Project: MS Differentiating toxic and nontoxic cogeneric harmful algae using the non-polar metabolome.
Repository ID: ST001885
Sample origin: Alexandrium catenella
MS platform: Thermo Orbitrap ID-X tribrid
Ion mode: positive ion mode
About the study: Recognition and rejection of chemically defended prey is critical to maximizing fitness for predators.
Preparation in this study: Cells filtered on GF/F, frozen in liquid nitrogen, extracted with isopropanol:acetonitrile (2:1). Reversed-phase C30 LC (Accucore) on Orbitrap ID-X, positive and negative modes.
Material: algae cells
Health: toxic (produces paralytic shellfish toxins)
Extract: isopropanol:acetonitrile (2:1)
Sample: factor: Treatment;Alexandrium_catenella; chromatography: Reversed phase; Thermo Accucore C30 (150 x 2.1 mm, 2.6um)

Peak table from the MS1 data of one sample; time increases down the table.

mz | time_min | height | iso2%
869.721 | 7.55 | 7.2e5 | -
930.755 | 7.55 | 6.7e5 | -
279.159 | 7.55 | 6.3e5 | -
1846.410 | 7.55 | 5.8e5 | -
954.755 | 7.56 | 1.4e6 | -
1451.402 | 7.56 | 1.1e6 | -
838.750 | 7.56 | 1.0e6 | -
1290.405 | 7.56 | 7.2e5 | -
927.765 | 7.56 | 6.5e5 | -
795.648 | 7.57 | 3.2e6 | -
1739.413 | 7.57 | 2.7e6 | 80
980.770 | 7.57 | 1.8e6 | -
1618.321 | 7.57 | 1.4e6 | 75
1563.350 | 7.57 | 1.3e6 | 62
1044.802 | 7.57 | 8.2e5 | -
846.754 | 7.57 | 7.7e5 | -
1745.372 | 7.57 | 7.2e5 | -
818.724 | 7.58 | 2.6e6 | -
1713.397 | 7.58 | 1.7e6 | -
896.791 | 7.58 | 1.3e6 | -
847.758 | 7.58 | 8.6e5 | -
1539.188 | 7.58 | 8.1e5 | -
1719.355 | 7.58 | 6.3e5 | -
898.786 | 7.59 | 5.5e6 | 22
1587.350 | 7.59 | 1.7e6 | 94
495.441 | 7.59 | 1.6e6 | -
1612.354 | 7.59 | 1.1e6 | -
870.776 | 7.59 | 8.9e5 | -
895.759 | 7.59 | 7.9e5 | -
545.456 | 7.59 | 7.6e5 | -
1668.337 | 7.60 | 3.4e6 | 85
802.692 | 7.60 | 1.5e6 | -
1642.321 | 7.60 | 1.4e6 | 58
1695.356 | 7.60 | 9.7e5 | -
549.488 | 7.60 | 7.0e5 | -
1689.397 | 7.60 | 4.2e6 | 76
896.770 | 7.60 | 3.8e6 | -
828.708 | 7.60 | 3.0e6 | -
752.677 | 7.60 | 2.6e6 | -
938.781 | 7.60 | 2.4e6 | -
819.648 | 7.60 | 2.2e6 | -
882.755 | 7.60 | 1.6e6 | -
726.661 | 7.60 | 1.6e6 | -
881.734 | 7.60 | 1.4e6 | -
898.750 | 7.60 | 9.8e5 | -
861.637 | 7.60 | 8.1e5 | -
595.472 | 7.60 | 7.7e5 | -
964.797 | 7.60 | 6.1e5 | -
523.472 | 7.60 | 5.9e5 | -
1642.390 | 7.61 | 7.4e5 | -
1715.411 | 7.62 | 3.2e6 | 95
900.744 | 7.62 | 1.8e6 | -
1797.402 | 7.62 | 9.0e5 | -
1720.367 | 7.62 | 5.6e5 | -
1791.444 | 7.63 | 3.3e6 | -
1765.428 | 7.63 | 3.1e6 | -
1742.431 | 7.63 | 2.1e6 | -
736.718 | 7.63 | 1.5e6 | -
1770.383 | 7.63 | 1.0e6 | -
897.694 | 7.64 | 3.8e6 | 20
894.812 | 7.64 | 1.1e6 | -
1898.446 | 7.64 | 8.8e5 | -
1850.438 | 7.64 | 6.8e5 | -
823.823 | 7.64 | 6.8e5 | -
983.781 | 7.64 | 6.4e5 | -
1893.491 | 7.65 | 4.5e6 | 107
1817.460 | 7.65 | 4.4e6 | 81
1843.475 | 7.65 | 3.6e6 | 82
920.771 | 7.65 | 2.9e6 | 23
1867.475 | 7.65 | 2.7e6 | -
1919.506 | 7.65 | 2.5e6 | -
1024.833 | 7.65 | 1.7e6 | -
948.801 | 7.65 | 1.3e6 | -
934.787 | 7.65 | 6.8e5 | -
937.805 | 7.66 | 5.2e6 | -
869.733 | 7.66 | 2.5e6 | -
910.807 | 7.66 | 2.1e6 | -
963.684 | 7.66 | 7.6e5 | -
623.503 | 7.66 | 7.4e5 | -
1456.036 | 7.66 | 7.0e5 | -
984.801 | 7.66 | 6.3e5 | -
1822.416 | 7.66 | 5.7e5 | -
1070.817 | 7.67 | 4.7e6 | 37
975.732 | 7.67 | 1.8e6 | -
904.739 | 7.67 | 1.8e6 | -
1001.837 | 7.67 | 8.9e5 | -
1899.451 | 7.67 | 8.4e5 | -
1496.093 | 7.67 | 5.9e5 | -
1768.447 | 7.68 | 3.6e6 | -
772.649 | 7.68 | 2.3e6 | -
1365.425 | 7.68 | 1.7e6 | 82
1364.424 | 7.68 | 9.3e5 | -
871.758 | 7.69 | 2.8e6 | 24
1527.421 | 7.69 | 1.7e6 | 52
1525.421 | 7.69 | 9.8e5 | -
1799.418 | 7.69 | 7.7e5 | -
1571.488 | 7.69 | 6.5e5 | -
1772.395 | 7.69 | 6.2e5 | 106
845.733 | 7.70 | 5.3e6 | -
847.679 | 7.70 | 5.1e6 | 19
854.723 | 7.70 | 4.0e6 | 20
821.663 | 7.70 | 2.7e6 | -
1572.124 | 7.70 | 2.5e6 | -
1132.854 | 7.70 | 1.8e6 | -
778.692 | 7.70 | 1.7e6 | 22
479.392 | 7.70 | 1.0e6 | -
1673.372 | 7.70 | 7.2e5 | -
1723.387 | 7.70 | 6.8e5 | -
1573.128 | 7.71 | 4.2e6 | 19
1641.397 | 7.71 | 2.5e6 | -
1667.412 | 7.71 | 2.0e6 | -
1433.015 | 7.71 | 1.7e6 | 37
1505.406 | 7.71 | 1.6e6 | -
1458.077 | 7.71 | 1.1e6 | -
1615.382 | 7.71 | 8.1e5 | -
872.761 | 7.71 | 7.6e5 | -
880.739 | 7.72 | 3.0e6 | -
1744.447 | 7.72 | 2.5e6 | -
1798.414 | 7.72 | 7.4e5 | -
1029.867 | 7.72 | 4.0e6 | -
1793.460 | 7.72 | 3.6e6 | 85
923.710 | 7.72 | 3.5e6 | -
949.726 | 7.72 | 1.8e6 | -
974.818 | 7.72 | 1.2e6 | -
925.717 | 7.72 | 9.0e5 | -
1021.797 | 7.73 | 2.4e6 | -
824.734 | 7.73 | 1.2e6 | -
1566.370 | 7.73 | 6.1e5 | -
1845.489 | 7.74 | 3.6e6 | 95
1971.538 | 7.74 | 2.1e6 | -
173.449 | 7.74 | 1.3e6 | -
952.797 | 7.74 | 1.2e6 | -
1010.817 | 7.74 | 1.2e6 | -
1042.861 | 7.74 | 9.9e5 | -
1951.481 | 7.74 | 9.4e5 | -
810.755 | 7.75 | 4.9e6 | 18
836.770 | 7.75 | 4.3e6 | 12
824.771 | 7.75 | 3.2e6 | -
1004.855 | 7.75 | 2.8e6 | -
1023.821 | 7.75 | 2.6e6 | -
1691.413 | 7.75 | 2.3e6 | -
924.714 | 7.75 | 2.2e6 | -
850.786 | 7.75 | 1.9e6 | -
973.805 | 7.75 | 1.3e6 | -
975.820 | 7.75 | 1.3e6 | -
745.632 | 7.75 | 1.2e6 | -
1009.796 | 7.75 | 1.1e6 | -
1136.877 | 7.75 | 8.4e5 | -
1850.957 | 7.75 | 6.5e5 | -
930.755 | 7.75 | 6.4e5 | -
940.797 | 7.75 | 6.1e5 | -
1717.428 | 7.76 | 3.3e6 | -
1025.836 | 7.76 | 2.7e6 | -
173.448 | 7.76 | 2.4e6 | -
1022.800 | 7.76 | 2.1e6 | -
1050.849 | 7.76 | 1.5e6 | -
991.843 | 7.76 | 1.3e6 | -
623.503 | 7.76 | 1.2e6 | -
495.441 | 7.76 | 1.1e6 | -
794.724 | 7.76 | 9.9e5 | -
771.648 | 7.76 | 8.1e5 | -
989.700 | 7.76 | 8.1e5 | -
999.741 | 7.77 | 4.1e6 | 29
1894.494 | 7.77 | 2.2e6 | -
672.596 | 7.77 | 1.5e6 | -
1925.465 | 7.77 | 1.0e6 | -
894.813 | 7.77 | 6.3e5 | -
956.772 | 7.77 | 5.8e5 | -
1743.443 | 7.78 | 3.1e6 | -
1000.833 | 7.78 | 1.7e6 | -
1591.382 | 7.78 | 8.8e5 | -
1868.478 | 7.78 | 8.2e5 | -
986.817 | 7.79 | 1.8e6 | -
1134.869 | 7.79 | 1.5e6 | -
1472.093 | 7.79 | 1.4e6 | 45
1769.454 | 7.80 | 2.5e6 | 76
1796.474 | 7.80 | 1.7e6 | -
1851.450 | 7.80 | 6.3e5 | -
830.724 | 7.80 | 6.2e5 | -
1693.427 | 7.81 | 4.4e6 | 67
1719.443 | 7.81 | 4.2e6 | -
1643.412 | 7.81 | 3.2e6 | 93
1438.444 | 7.81 | 1.1e6 | -
849.774 | 7.81 | 8.8e5 | -
1825.434 | 7.81 | 8.1e5 | -
547.472 | 7.81 | 5.7e5 | -
847.679 | 7.82 | 3.7e6 | 19
1617.397 | 7.82 | 3.3e6 | -
820.738 | 7.82 | 2.8e6 | -
924.802 | 7.82 | 2.0e6 | -
875.700 | 7.82 | 1.7e6 | -
1567.381 | 7.82 | 1.2e6 | 65
1599.439 | 7.82 | 1.2e6 | -
1648.368 | 7.82 | 1.1e6 | -
1698.383 | 7.82 | 9.5e5 | -
1724.400 | 7.82 | 8.2e5 | -
804.708 | 7.83 | 4.5e6 | 14
1623.356 | 7.83 | 6.7e5 | -
955.796 | 7.83 | 5.8e5 | -
1090.880 | 7.83 | 3.4e6 | 29
1104.895 | 7.83 | 2.4e6 | 39
1025.757 | 7.83 | 1.8e6 | -
492.405 | 7.83 | 1.3e6 | -
279.159 | 7.83 | 7.6e5 | -
848.770 | 7.83 | 7.5e5 | -
875.789 | 7.83 | 5.8e5 | -
797.663 | 7.84 | 4.8e6 | -
1160.885 | 7.84 | 1.6e6 | -
1046.817 | 7.84 | 1.5e6 | -
1557.134 | 7.84 | 8.1e5 | 46
928.776 | 7.84 | 6.7e5 | -
946.786 | 7.85 | 4.7e6 | 32
932.770 | 7.85 | 4.5e6 | 22
478.389 | 7.85 | 3.5e6 | -
1447.038 | 7.85 | 1.6e6 | 38
866.781 | 7.85 | 1.2e6 | -
1148.864 | 7.85 | 9.8e5 | -
976.833 | 7.85 | 5.6e5 | -
906.755 | 7.86 | 4.2e6 | -
1040.864 | 7.86 | 3.2e6 | 35
892.797 | 7.86 | 2.8e6 | -
1066.880 | 7.86 | 1.9e6 | -
1080.896 | 7.86 | 1.3e6 | -
976.745 | 7.86 | 1.2e6 | -
962.875 | 7.86 | 8.7e5 | -
1675.387 | 7.86 | 7.1e5 | -
1002.761 | 7.86 | 6.5e5 | -
872.770 | 7.87 | 4.4e6 | -
849.695 | 7.87 | 3.6e6 | 24
1054.880 | 7.87 | 2.2e6 | -
902.817 | 7.88 | 4.6e6 | 19
1848.510 | 7.88 | 3.2e6 | -
1847.505 | 7.88 | 1.8e6 | -
900.801 | 7.88 | 1.6e6 | -
823.679 | 7.88 | 1.5e6 | -
1701.402 | 7.88 | 1.4e6 | -
1874.525 | 7.88 | 1.4e6 | -
1726.411 | 7.88 | 1.1e6 | -
1073.836 | 7.88 | 9.7e5 | -
1620.416 | 7.89 | 2.5e6 | -
935.781 | 7.89 | 1.7e6 | -
1072.833 | 7.89 | 8.1e5 | -
937.805 | 7.89 | 7.1e5 | -
887.193 | 7.90 | 9.7e5 | -
595.472 | 7.91 | 1.6e6 | -
954.839 | 7.92 | 4.0e6 | -
549.488 | 7.92 | 3.7e6 | -
950.817 | 7.92 | 3.4e6 | -
1693.428 | 7.92 | 2.5e6 | -
524.475 | 7.92 | 1.2e6 | -
545.457 | 7.92 | 8.5e5 | -
523.472 | 7.93 | 2.1e6 | -
1702.406 | 7.93 | 1.0e6 | -
902.413 | 7.93 | 8.4e5 | -
877.730 | 7.93 | 6.9e5 | -
1750.415 | 7.94 | 2.1e6 | 97
1512.461 | 7.94 | 1.3e6 | 107
1850.944 | 7.94 | 7.6e5 | -
856.740 | 7.94 | 1.2e6 | -
173.448 | 7.95 | 2.8e6 | -
780.708 | 7.95 | 2.3e6 | -
954.791 | 7.95 | 1.4e6 | -
889.669 | 7.95 | 1.2e6 | -
1797.491 | 7.96 | 5.2e6 | 91
1776.431 | 7.96 | 2.2e6 | 63
790.765 | 7.96 | 1.8e6 | -
1724.400 | 7.96 | 1.5e6 | -
936.801 | 7.96 | 1.4e6 | -
764.750 | 7.96 | 1.4e6 | -
392.288 | 7.96 | 1.2e6 | -
754.692 | 7.96 | 9.3e5 | -
1823.506 | 7.97 | 3.4e6 | 64
974.817 | 7.97 | 1.2e6 | -
830.724 | 7.97 | 9.3e5 | -
1848.510 | 7.97 | 8.0e5 | -
962.817 | 7.97 | 5.6e5 | -
1030.880 | 7.98 | 4.2e6 | 27
1175.883 | 7.98 | 2.3e6 | -
766.650 | 7.98 | 1.1e6 | -
877.870 | 7.98 | 1.0e6 | -
1821.490 | 7.98 | 8.0e5 | -
279.159 | 7.98 | 7.1e5 | -
1016.864 | 7.99 | 4.9e6 | 30
1849.518 | 7.99 | 1.9e6 | 49
932.770 | 7.99 | 1.4e6 | -
1098.849 | 7.99 | 1.3e6 | -
1802.447 | 7.99 | 1.0e6 | -
891.886 | 7.99 | 7.5e5 | -
1072.833 | 7.99 | 6.6e5 | -
1040.864 | 8.00 | 2.9e6 | 31
951.741 | 8.00 | 2.2e6 | 29
975.741 | 8.00 | 1.3e6 | -
998.818 | 8.00 | 1.0e6 | -
1829.466 | 8.00 | 8.5e5 | -
1874.526 | 8.00 | 8.0e5 | -
941.699 | 8.00 | 6.3e5 | -
958.786 | 8.00 | 6.0e5 | -
944.770 | 8.01 | 4.4e6 | -
1054.880 | 8.01 | 1.7e6 | 39
949.806 | 8.01 | 1.2e6 | -
1855.480 | 8.01 | 6.1e5 | -
478.389 | 8.02 | 3.3e6 | -
1805.462 | 8.02 | 6.5e5 | -
832.739 | 8.03 | 2.7e6 | -
1186.901 | 8.03 | 1.7e6 | -
1801.511 | 8.03 | 1.4e6 | -
492.405 | 8.03 | 1.3e6 | -
1827.526 | 8.03 | 6.0e5 | -
928.833 | 8.04 | 5.3e6 | 26
1749.489 | 8.04 | 4.9e6 | 73
924.801 | 8.04 | 4.8e6 | -
882.755 | 8.04 | 3.6e6 | 16
1775.501 | 8.04 | 2.6e6 | 61
849.695 | 8.04 | 1.9e6 | -
1726.486 | 8.04 | 1.3e6 | -
1781.463 | 8.04 | 1.1e6 | -
1754.444 | 8.04 | 1.0e6 | 89
1728.424 | 8.04 | 9.1e5 | 77
908.770 | 8.05 | 5.2e6 | 30
934.786 | 8.05 | 5.0e6 | 19
968.770 | 8.05 | 2.9e6 | -
994.786 | 8.05 | 1.6e6 | -
941.742 | 8.05 | 1.5e6 | -
1586.481 | 8.05 | 1.4e6 | -
918.755 | 8.05 | 1.1e6 | -
840.708 | 8.05 | 8.7e5 | -
1092.895 | 8.05 | 8.7e5 | -
1150.880 | 8.05 | 4.8e6 | 39
1679.418 | 8.05 | 9.6e5 | -
1270.974 | 8.05 | 8.6e5 | 77
1702.415 | 8.05 | 8.4e5 | -
1205.851 | 8.05 | 5.8e5 | -
972.801 | 8.06 | 5.4e6 | 25
956.807 | 8.06 | 2.0e6 | 35
806.723 | 8.06 | 1.9e6 | 16
1284.989 | 8.06 | 1.1e6 | -
1626.384 | 8.06 | 7.0e5 | -
1621.429 | 8.07 | 4.6e6 | -
1697.460 | 8.07 | 3.5e6 | -
852.765 | 8.07 | 1.7e6 | -
1188.917 | 8.07 | 1.5e6 | -
1978.588 | 8.07 | 1.0e6 | -
1652.400 | 8.07 | 1.0e6 | -
1685.459 | 8.07 | 5.6e5 | -
1720.467 | 8.08 | 4.9e6 | -
1596.417 | 8.08 | 1.2e6 | -
815.653 | 8.08 | 7.6e5 | -
848.753 | 8.08 | 6.7e5 | -
1671.444 | 8.09 | 1.8e6 | -
835.750 | 8.09 | 1.5e6 | -
808.739 | 8.09 | 7.6e5 | -
1112.885 | 8.09 | 6.9e5 | -
495.441 | 8.10 | 5.3e6 | -
836.770 | 8.10 | 2.6e6 | -
1519.382 | 8.11 | 2.8e6 | 51
851.789 | 8.11 | 2.6e6 | -
1550.353 | 8.11 | 2.6e6 | 86
773.663 | 8.11 | 1.9e6 | -
1066.880 | 8.11 | 6.8e5 | -
1185.001 | 8.12 | 1.6e6 | -
1475.069 | 8.12 | 1.4e6 | -
523.472 | 8.12 | 1.2e6 | -
777.697 | 8.12 | 5.7e5 | -
1602.384 | 8.13 | 1.5e6 | 79
1628.399 | 8.13 | 1.2e6 | 96
1678.415 | 8.13 | 1.2e6 | 66
867.666 | 8.13 | 6.6e5 | -
361.222 | 8.13 | 6.2e5 | -
1482.272 | 8.14 | 3.0e6 | 48
944.770 | 8.14 | 1.5e6 | -
1776.510 | 8.15 | 2.4e6 | -
1456.257 | 8.15 | 9.8e5 | -
855.762 | 8.15 | 6.6e5 | -
727.638 | 8.16 | 4.3e6 | -
756.690 | 8.16 | 3.5e6 | -
1024.833 | 8.16 | 3.0e6 | 28
955.852 | 8.16 | 1.9e6 | -
982.871 | 8.16 | 1.5e6 | -
858.755 | 8.16 | 1.5e6 | -
925.805 | 8.16 | 1.4e6 | -
1605.380 | 8.16 | 1.3e6 | -
547.472 | 8.16 | 1.1e6 | -
1086.869 | 8.16 | 7.7e5 | -
1851.538 | 8.16 | 6.4e5 | -
1650.462 | 8.16 | 4.6e6 | 19
940.833 | 8.16 | 4.1e6 | 18
1553.348 | 8.16 | 3.0e6 | 75
1534.304 | 8.16 | 2.0e6 | 53
954.849 | 8.16 | 1.9e6 | -
726.643 | 8.16 | 1.5e6 | -
875.789 | 8.16 | 1.4e6 | -
1087.873 | 8.16 | 8.8e5 | -
1558.304 | 8.16 | 8.1e5 | -
1903.566 | 8.16 | 7.3e5 | -
1706.439 | 8.16 | 6.8e5 | -
1388.176 | 8.17 | 4.4e6 | 44
1118.911 | 8.17 | 3.6e6 | 23
1699.472 | 8.17 | 3.2e6 | 86
901.726 | 8.17 | 3.2e6 | -
742.674 | 8.17 | 1.5e6 | -
